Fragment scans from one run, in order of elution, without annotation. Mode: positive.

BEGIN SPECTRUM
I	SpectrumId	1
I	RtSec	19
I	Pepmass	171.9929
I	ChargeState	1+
ProductMz  int
162.807  4
152.857  5
130.969  100
103.986  5
103.953  17
80.894  4
73.929  6
65.927  5
62.999  5
62.953  11
62.926  65
END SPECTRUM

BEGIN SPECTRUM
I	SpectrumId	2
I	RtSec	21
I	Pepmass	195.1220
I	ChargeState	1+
ProductMz  int
188.932  9
185.873  11
136.042  85
135.049  46
124.960  10
123.095  50
116.975  14
114.960  37
108.075  19
107.059  9
105.036  11
94.046  14
71.062  29
45.035  100
END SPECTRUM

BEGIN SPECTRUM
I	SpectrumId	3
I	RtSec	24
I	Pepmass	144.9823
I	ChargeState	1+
ProductMz  int
140.145  11
103.954  90
93.107  7
85.047  20
62.966  14
62.929  100
43.023  6
END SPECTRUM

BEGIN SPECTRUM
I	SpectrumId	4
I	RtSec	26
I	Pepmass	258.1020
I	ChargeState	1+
ProductMz  int
240.077  9
235.178  8
186.101  7
186.062  28
171.081  6
151.042  3
145.021  9
106.114  14
106.064  100
105.966  8
103.001  3
93.065  13
92.049  8
54.042  4
48.069  4
END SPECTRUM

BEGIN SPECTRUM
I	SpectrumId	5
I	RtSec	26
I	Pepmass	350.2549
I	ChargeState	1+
ProductMz  int
325.203  8
317.913  7
309.156  12
302.766  7
180.101  7
143.091  8
115.095  100
89.054  7
87.062  76
83.902  7
END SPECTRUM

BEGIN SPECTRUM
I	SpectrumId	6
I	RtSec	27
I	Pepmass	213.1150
ProductMz  int
211.091  100
198.200  18
198.095  64
197.088  17
196.129  37
196.089  81
182.119  20
155.848  25
134.096  43
130.964  23
108.081  27
102.129  17
98.081  17
END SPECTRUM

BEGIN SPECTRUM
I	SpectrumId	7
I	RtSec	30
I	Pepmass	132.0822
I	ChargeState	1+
ProductMz  int
117.059  4
90.058  2
86.091  13
72.882  2
60.079  15
44.051  100
43.054  33
43.030  34
42.978  3
41.066  2
41.039  22
END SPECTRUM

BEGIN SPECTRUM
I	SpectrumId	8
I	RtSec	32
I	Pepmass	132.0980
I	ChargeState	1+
ProductMz  int
90.898  6
86.101  3
70.060  3
58.065  12
44.050  100
43.053  8
43.031  17
41.039  25
END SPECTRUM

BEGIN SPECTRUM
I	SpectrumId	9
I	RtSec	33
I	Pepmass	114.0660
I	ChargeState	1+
ProductMz  int
79.052  61
50.925  11
44.050  100
44.011  29
END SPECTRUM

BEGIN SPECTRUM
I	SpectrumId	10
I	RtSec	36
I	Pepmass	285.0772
ProductMz  int
285.074  98
270.161  5
270.050  100
253.044  12
250.132  6
242.093  9
242.051  23
229.095  6
225.057  16
197.063  21
178.096  6
169.070  9
158.067  7
154.029  7
146.062  9
144.081  6
140.059  11
137.070  9
133.028  6
125.014  8
74.060  8
70.066  9
END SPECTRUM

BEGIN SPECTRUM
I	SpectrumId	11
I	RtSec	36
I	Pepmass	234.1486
ProductMz  int
214.267  12
206.009  20
202.789  23
192.143  12
188.159  20
188.110  27
173.077  35
164.099  54
163.102  62
157.874  12
151.860  66
150.085  58
148.081  34
146.061  50
116.052  100
88.011  17
86.097  69
84.041  53
59.048  59
58.076  12
58.058  13
51.022  19
END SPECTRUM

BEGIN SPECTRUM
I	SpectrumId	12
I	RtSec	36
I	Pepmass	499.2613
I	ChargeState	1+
ProductMz  int
483.743  6
463.272  12
355.146  7
323.215  10
307.382  11
307.189  5
297.042  7
291.130  26
266.203  8
265.152  51
248.122  8
241.143  9
198.088  7
177.056  70
126.028  25
114.053  18
88.074  12
86.109  7
78.013  18
62.060  5
59.060  100
42.038  10
END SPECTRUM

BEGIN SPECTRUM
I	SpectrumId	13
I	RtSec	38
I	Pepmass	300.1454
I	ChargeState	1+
ProductMz  int
300.141  91
282.169  3
282.131  5
270.097  13
252.081  4
208.053  10
165.036  8
163.108  4
161.084  2
153.103  10
147.047  4
147.027  6
133.100  3
121.965  3
106.957  3
106.116  6
106.065  100
93.055  15
84.971  3
81.072  2
80.048  5
69.048  3
END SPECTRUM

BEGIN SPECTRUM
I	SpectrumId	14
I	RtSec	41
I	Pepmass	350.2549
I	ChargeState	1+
ProductMz  int
304.173  11
248.242  16
244.126  5
208.859  4
203.093  11
171.123  30
161.034  15
158.111  7
145.064  22
144.116  7
143.086  27
117.071  22
116.063  13
115.150  5
115.091  40
99.042  10
97.058  5
87.106  10
87.062  100
57.037  16
56.052  15
45.031  7
END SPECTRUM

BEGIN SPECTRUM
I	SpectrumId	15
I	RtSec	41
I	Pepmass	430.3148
ProductMz  int
430.315  100
426.993  13
389.173  26
366.126  13
317.143  40
287.077  15
269.215  15
255.158  21
251.206  22
223.229  12
223.192  37
196.097  14
189.110  13
181.165  35
181.118  27
149.123  14
122.068  18
97.100  29
85.031  57
59.061  57
57.049  14
57.032  48
END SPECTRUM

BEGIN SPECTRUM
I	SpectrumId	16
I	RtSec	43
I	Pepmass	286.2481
ProductMz  int
249.283  2
235.292  2
227.165  3
227.130  14
215.093  6
209.818  4
189.113  2
175.886  2
145.007  3
134.103  3
134.055  18
123.105  5
123.081  19
118.908  2
109.105  9
105.936  2
59.915  2
59.060  100
43.040  4
43.017  25
END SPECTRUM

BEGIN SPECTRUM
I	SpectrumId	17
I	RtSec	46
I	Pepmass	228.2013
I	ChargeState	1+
ProductMz  int
186.055  63
173.949  9
169.096  6
168.165  6
168.090  6
168.050  39
164.980  8
150.046  14
119.964  6
119.110  6
118.841  8
109.098  6
106.065  100
95.113  13
95.082  72
93.008  8
88.077  9
83.084  23
67.077  10
67.053  60
66.048  9
45.047  52
END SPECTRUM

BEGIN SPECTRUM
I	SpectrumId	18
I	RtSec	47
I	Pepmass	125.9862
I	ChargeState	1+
ProductMz  int
104.922  13
84.957  40
81.029  100
80.070  18
80.049  42
68.956  21
41.041  31
41.008  14
40.995  16
40.970  61
END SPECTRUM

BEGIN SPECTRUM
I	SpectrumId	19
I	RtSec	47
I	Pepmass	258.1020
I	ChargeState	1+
ProductMz  int
233.797  3
232.770  3
219.872  3
197.039  4
186.109  6
186.061  18
108.064  5
106.131  3
106.098  11
106.066  100
104.110  20
98.995  3
93.053  11
54.055  3
END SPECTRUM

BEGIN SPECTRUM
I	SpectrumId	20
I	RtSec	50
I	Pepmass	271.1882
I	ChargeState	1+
ProductMz  int
271.191  100
245.993  5
241.180  22
202.797  7
161.088  29
114.944  8
114.914  21
97.918  8
88.979  14
72.043  10
46.029  20
END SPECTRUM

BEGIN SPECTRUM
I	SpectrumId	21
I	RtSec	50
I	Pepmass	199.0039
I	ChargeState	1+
ProductMz  int
181.116  10
138.058  2
133.898  5
131.050  2
130.969  100
124.998  5
112.083  7
93.996  2
73.076  8
63.081  2
62.929  29
END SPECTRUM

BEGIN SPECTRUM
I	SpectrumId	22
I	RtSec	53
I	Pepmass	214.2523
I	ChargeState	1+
ProductMz  int
214.249  100
196.105  8
186.058  31
156.057  11
150.032  17
145.971  27
139.021  11
134.171  8
134.097  9
122.847  8
115.017  7
106.096  15
106.062  70
102.088  7
93.073  9
93.053  16
80.051  46
57.072  99
46.064  93
44.051  11
43.055  97
41.042  40
END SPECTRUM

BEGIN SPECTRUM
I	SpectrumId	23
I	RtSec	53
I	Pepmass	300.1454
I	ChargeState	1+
ProductMz  int
300.148  100
285.723  2
282.141  15
270.092  6
239.075  3
236.094  6
224.021  2
162.122  4
154.031  2
125.061  22
106.125  9
106.069  83
95.865  3
93.053  18
86.105  7
77.986  2
69.072  11
END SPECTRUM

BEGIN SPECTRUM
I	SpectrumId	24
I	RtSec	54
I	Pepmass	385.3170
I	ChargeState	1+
ProductMz  int
378.869  5
304.869  12
288.331  5
286.305  7
280.696  5
264.089  6
255.138  6
245.196  9
217.205  11
217.001  5
216.277  11
216.199  97
209.893  5
204.774  5
198.191  100
163.169  5
163.145  9
154.156  57
147.096  8
118.003  5
67.052  15
45.045  47
END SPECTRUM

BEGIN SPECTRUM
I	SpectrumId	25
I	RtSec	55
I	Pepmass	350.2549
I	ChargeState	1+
ProductMz  int
344.790  4
310.225  4
306.134  14
276.201  6
224.253  7
219.275  4
213.151  4
171.121  34
146.056  5
143.118  6
143.086  15
116.112  6
116.086  19
115.144  4
115.092  100
115.052  5
88.034  4
87.095  7
87.065  50
86.060  28
73.087  4
61.013  20
END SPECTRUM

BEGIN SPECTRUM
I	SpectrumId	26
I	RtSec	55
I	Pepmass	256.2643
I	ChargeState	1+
ProductMz  int
256.265  73
188.992  8
98.066  9
90.111  3
89.100  9
89.068  15
88.105  13
88.073  100
86.059  8
72.960  8
72.937  20
71.086  46
70.064  34
57.071  33
43.053  33
41.057  9
41.038  19
END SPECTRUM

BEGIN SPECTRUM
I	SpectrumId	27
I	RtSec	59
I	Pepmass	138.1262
ProductMz  int
121.100  32
92.079  13
83.968  33
82.867  14
81.069  46
79.050  12
69.042  26
42.036  100
END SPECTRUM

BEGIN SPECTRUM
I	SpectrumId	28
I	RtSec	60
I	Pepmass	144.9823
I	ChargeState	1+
ProductMz  int
140.133  10
115.126  8
104.000  6
103.952  100
85.044  23
84.905  6
62.930  90
53.958  15
43.021  35
END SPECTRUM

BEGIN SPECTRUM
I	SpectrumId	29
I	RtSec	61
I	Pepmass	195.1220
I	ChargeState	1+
ProductMz  int
190.992  11
165.856  9
145.138  9
136.047  45
116.968  100
106.075  16
96.948  12
96.066  25
93.052  16
89.082  20
89.039  13
88.990  11
63.024  41
45.062  9
45.032  71
END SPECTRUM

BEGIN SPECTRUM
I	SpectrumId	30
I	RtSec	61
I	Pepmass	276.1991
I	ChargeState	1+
ProductMz  int
257.732  13
244.841  13
201.252  12
187.806  21
173.034  18
170.099  12
143.085  74
139.172  10
139.124  31
132.843  10
115.052  24
87.083  13
87.060  64
59.043  13
59.029  47
58.059  41
56.072  29
56.051  100
END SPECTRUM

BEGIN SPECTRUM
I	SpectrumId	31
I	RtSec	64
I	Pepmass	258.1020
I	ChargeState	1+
ProductMz  int
243.083  10
240.122  11
240.089  34
202.111  8
186.058  95
148.100  12
133.009  7
109.063  17
107.021  8
106.066  100
104.141  7
66.048  21
58.085  18
58.063  66
46.040  15
END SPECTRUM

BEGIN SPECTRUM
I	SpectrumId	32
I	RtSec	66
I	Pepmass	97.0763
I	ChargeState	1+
ProductMz  int
88.126  8
77.247  5
69.630  11
56.156  5
56.143  6
56.100  8
56.069  27
56.051  100
55.791  5
41.919  5
41.075  7
END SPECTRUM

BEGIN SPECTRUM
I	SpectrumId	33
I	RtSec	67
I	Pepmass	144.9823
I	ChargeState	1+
ProductMz  int
129.030  5
125.848  5
125.114  8
117.118  5
117.068  13
103.954  11
63.026  6
62.930  100
56.978  5
END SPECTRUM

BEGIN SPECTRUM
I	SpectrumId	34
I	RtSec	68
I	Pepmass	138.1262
ProductMz  int
122.054  71
120.045  14
109.057  6
105.942  5
105.098  5
96.077  16
68.941  5
67.005  9
42.034  100
END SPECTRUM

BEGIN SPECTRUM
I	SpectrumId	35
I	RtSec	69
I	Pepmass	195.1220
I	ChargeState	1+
ProductMz  int
135.142  5
135.054  9
125.011  3
117.046  4
116.968  100
107.058  20
102.018  5
95.092  9
91.057  3
88.933  26
45.035  57
43.054  11
END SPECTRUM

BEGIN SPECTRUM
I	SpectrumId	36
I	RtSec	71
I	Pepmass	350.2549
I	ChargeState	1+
ProductMz  int
334.374  8
332.654  6
258.980  5
258.188  5
220.026  5
212.074  13
193.864  10
189.826  6
156.941  7
152.191  5
145.998  6
143.093  10
115.093  100
115.052  15
89.050  9
87.063  78
54.924  6
END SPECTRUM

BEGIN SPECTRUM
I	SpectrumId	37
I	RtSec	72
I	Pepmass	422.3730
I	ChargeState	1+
ProductMz  int
349.095  7
331.681  8
323.398  4
323.274  41
322.278  4
309.168  4
299.859  7
297.758  11
297.288  100
245.803  8
224.168  15
223.176  28
206.800  6
198.214  4
198.178  29
197.204  32
190.864  5
176.900  4
126.138  5
100.907  5
100.111  50
95.087  9
END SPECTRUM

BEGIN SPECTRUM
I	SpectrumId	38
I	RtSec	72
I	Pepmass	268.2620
ProductMz  int
236.031  20
210.119  39
207.049  15
184.096  32
173.805  9
161.118  8
154.077  9
113.145  8
113.113  19
99.046  25
99.017  32
98.986  100
60.937  8
END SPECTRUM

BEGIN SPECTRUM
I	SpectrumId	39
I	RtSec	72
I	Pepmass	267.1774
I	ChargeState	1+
ProductMz  int
260.999  7
259.081  8
252.175  7
241.973  7
225.933  7
183.096  14
154.045  7
142.068  8
124.831  6
113.902  8
111.912  8
103.072  17
99.075  8
99.052  11
98.985  100
67.099  8
67.054  16
50.933  7
END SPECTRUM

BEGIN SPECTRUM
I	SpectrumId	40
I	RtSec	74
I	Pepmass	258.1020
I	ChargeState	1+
ProductMz  int
258.100  59
240.092  17
200.082  11
177.129  44
168.044  27
133.007  12
112.098  18
106.064  100
85.015  7
77.930  8
62.058  86
58.062  30
END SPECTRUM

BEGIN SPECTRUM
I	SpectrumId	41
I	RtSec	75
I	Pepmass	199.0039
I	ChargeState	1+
ProductMz  int
181.112  3
171.095  6
130.965  100
105.029  11
98.932  5
97.067  10
65.946  3
62.982  4
62.930  53
END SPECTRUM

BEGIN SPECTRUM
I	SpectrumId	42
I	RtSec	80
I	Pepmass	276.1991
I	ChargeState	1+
ProductMz  int
258.164  8
246.869  5
231.170  13
171.109  28
115.095  8
91.054  36
89.065  6
89.041  20
87.110  8
87.061  100
82.092  5
82.065  30
59.056  9
59.035  34
58.066  18
END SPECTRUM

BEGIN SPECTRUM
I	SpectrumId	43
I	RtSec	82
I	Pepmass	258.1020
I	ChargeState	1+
ProductMz  int
232.983  8
193.795  4
190.812  4
189.810  4
186.049  17
159.831  6
146.949  4
135.026  17
134.893  5
133.003  3
106.065  100
93.082  4
93.057  18
58.066  8
54.027  11
END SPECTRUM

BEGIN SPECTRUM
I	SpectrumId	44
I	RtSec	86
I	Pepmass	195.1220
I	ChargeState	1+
ProductMz  int
154.091  52
117.019  14
116.984  47
116.966  60
109.075  13
108.997  11
96.072  51
75.914  10
45.056  13
45.035  44
43.052  100
42.960  10
END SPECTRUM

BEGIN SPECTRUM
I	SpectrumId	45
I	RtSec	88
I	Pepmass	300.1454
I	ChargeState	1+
ProductMz  int
300.148  78
295.869  6
286.752  6
283.909  4
282.286  4
282.129  18
254.118  14
252.841  4
252.090  32
236.093  5
170.129  3
147.033  4
118.140  4
106.065  100
93.063  39
91.052  5
89.029  3
84.958  5
69.073  4
62.072  5
45.044  9
45.032  11
END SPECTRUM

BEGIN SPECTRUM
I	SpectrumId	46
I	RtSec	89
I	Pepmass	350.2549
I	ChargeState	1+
ProductMz  int
298.067  4
292.972  4
291.342  5
281.883  7
257.715  5
247.133  9
243.034  5
201.866  5
195.904  4
171.119  5
154.005  5
143.090  18
117.073  46
115.144  5
115.092  100
115.059  30
103.055  8
87.095  9
87.064  48
END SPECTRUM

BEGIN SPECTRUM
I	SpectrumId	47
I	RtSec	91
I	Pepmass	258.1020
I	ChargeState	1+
ProductMz  int
258.098  58
241.907  8
240.088  11
222.132  3
222.064  8
195.060  10
186.057  10
135.131  4
134.990  12
133.047  6
133.014  13
111.080  7
111.059  15
106.066  100
102.977  3
80.978  7
80.948  23
80.050  18
78.938  4
58.063  18
43.057  4
END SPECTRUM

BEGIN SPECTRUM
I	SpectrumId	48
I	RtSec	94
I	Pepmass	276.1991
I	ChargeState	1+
ProductMz  int
259.133  6
238.075  3
214.932  6
189.060  12
125.076  14
115.096  34
87.114  10
87.062  100
81.936  3
69.945  4
68.066  12
68.048  17
67.060  8
59.029  6
58.066  12
END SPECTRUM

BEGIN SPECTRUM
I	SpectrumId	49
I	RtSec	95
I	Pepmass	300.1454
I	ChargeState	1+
ProductMz  int
300.143  47
282.137  6
252.107  3
177.079  4
169.124  2
150.072  3
150.044  3
133.084  3
112.090  2
112.064  9
106.136  4
106.066  100
101.065  4
93.057  5
87.043  3
67.057  2
67.039  7
59.033  7
45.035  12
44.013  5
END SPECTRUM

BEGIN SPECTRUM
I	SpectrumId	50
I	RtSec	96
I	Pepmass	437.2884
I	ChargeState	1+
ProductMz  int
437.291  100
408.855  8
378.191  4
378.137  26
343.979  4
339.131  3
319.965  3
243.943  3
232.148  5
202.821  3
197.168  5
171.925  3
169.075  5
162.947  6
134.125  3
128.979  4
113.041  9
80.021  5
72.072  3
END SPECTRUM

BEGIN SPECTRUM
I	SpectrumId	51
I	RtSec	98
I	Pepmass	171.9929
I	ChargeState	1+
ProductMz  int
164.918  7
152.020  6
139.035  11
131.002  10
130.965  64
127.054  9
74.060  26
62.966  8
62.928  100
END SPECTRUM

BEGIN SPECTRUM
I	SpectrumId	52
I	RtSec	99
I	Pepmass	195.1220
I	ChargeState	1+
ProductMz  int
180.131  4
141.890  9
129.077  6
117.032  7
116.966  100
107.044  6
88.937  6
66.100  4
66.072  10
66.033  37
59.069  8
59.038  4
45.067  9
45.033  63
END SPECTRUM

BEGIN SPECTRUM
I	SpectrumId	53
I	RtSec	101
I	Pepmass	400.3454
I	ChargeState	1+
ProductMz  int
400.351  10
396.924  4
341.261  11
304.679  3
263.007  2
142.144  2
134.078  2
107.093  4
95.087  11
85.117  2
85.078  3
85.028  100
83.114  3
83.083  20
75.045  3
60.083  4
43.057  3
END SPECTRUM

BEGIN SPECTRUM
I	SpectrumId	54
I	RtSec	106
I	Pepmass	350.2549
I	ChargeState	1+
ProductMz  int
335.188  7
327.146  5
305.772  6
292.953  5
255.765  8
239.790  5
193.160  31
191.213  5
189.152  18
171.115  15
159.163  4
158.013  5
143.090  25
126.009  5
115.152  10
115.121  24
115.093  100
114.904  5
95.113  6
87.087  13
87.061  46
END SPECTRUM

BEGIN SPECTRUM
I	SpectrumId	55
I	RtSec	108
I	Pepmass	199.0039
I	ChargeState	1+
ProductMz  int
189.802  4
187.908  3
187.814  6
180.162  4
173.057  3
163.037  4
157.198  3
131.043  4
130.967  100
118.859  4
62.974  4
62.928  59
END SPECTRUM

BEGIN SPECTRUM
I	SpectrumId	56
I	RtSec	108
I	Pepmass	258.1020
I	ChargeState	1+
ProductMz  int
240.088  10
235.768  4
193.173  3
192.909  4
186.115  4
186.056  47
162.966  5
146.957  4
135.092  21
124.090  5
121.105  13
114.086  4
106.099  20
106.065  100
93.057  43
88.878  5
END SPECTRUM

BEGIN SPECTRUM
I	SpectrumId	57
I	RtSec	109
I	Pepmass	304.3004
ProductMz  int
257.738  3
244.274  3
230.131  4
214.081  4
195.117  6
188.782  5
107.069  14
99.118  4
94.119  3
94.055  10
80.050  100
69.066  13
57.066  11
55.058  6
43.053  10
END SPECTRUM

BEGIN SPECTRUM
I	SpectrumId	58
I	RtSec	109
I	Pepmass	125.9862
ProductMz  int
121.774  22
101.577  10
99.416  13
84.960  84
76.241  11
76.088  15
57.575  17
56.601  100
50.937  10
42.120  12
END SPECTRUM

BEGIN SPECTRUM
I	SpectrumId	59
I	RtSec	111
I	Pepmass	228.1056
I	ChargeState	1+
ProductMz  int
226.067  7
168.043  17
164.058  13
150.037  7
145.069  45
144.976  52
128.850  9
120.079  18
118.103  8
106.123  9
106.067  100
95.090  10
78.982  10
77.037  22
END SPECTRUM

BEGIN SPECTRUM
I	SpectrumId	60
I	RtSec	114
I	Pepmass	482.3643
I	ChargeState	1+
ProductMz  int
482.359  10
461.430  7
437.121  5
384.113  6
375.256  5
352.321  10
334.291  6
318.939  5
290.127  8
231.161  6
184.099  13
184.063  13
134.944  7
132.945  14
104.108  100
91.936  8
89.057  9
86.092  28
75.047  6
60.079  7
49.037  6
49.022  9
END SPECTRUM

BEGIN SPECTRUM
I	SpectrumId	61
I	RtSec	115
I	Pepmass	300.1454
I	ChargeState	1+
ProductMz  int
300.145  100
282.138  12
236.086  13
222.005  2
208.068  3
188.877  2
176.985  4
173.003  3
150.033  10
147.024  6
109.051  6
108.883  3
106.066  43
93.063  4
89.058  14
80.047  3
70.925  3
45.035  18
END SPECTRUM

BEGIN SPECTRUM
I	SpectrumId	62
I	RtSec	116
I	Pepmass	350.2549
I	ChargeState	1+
ProductMz  int
296.878  4
285.024  4
254.131  5
238.067  5
171.124  14
163.147  29
143.098  9
123.036  5
117.068  6
115.136  12
115.093  100
115.059  38
89.049  52
87.094  5
87.062  22
87.027  12
84.952  4
59.056  4
59.037  21
END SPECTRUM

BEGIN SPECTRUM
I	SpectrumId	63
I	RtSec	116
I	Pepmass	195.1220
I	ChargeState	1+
ProductMz  int
117.094  6
117.056  7
117.037  8
116.995  20
116.967  100
114.984  7
109.129  8
109.064  36
96.954  6
91.058  61
73.956  6
68.011  56
59.077  12
45.062  10
45.038  45
43.053  88
END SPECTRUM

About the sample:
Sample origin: Mus musculus
Method: Q-TOF positive mode, MS/MS, CSH column
Project: Metabolomics Workbench ST000321 - GNPS - Effects of LGG on current drinkers gut metabolism
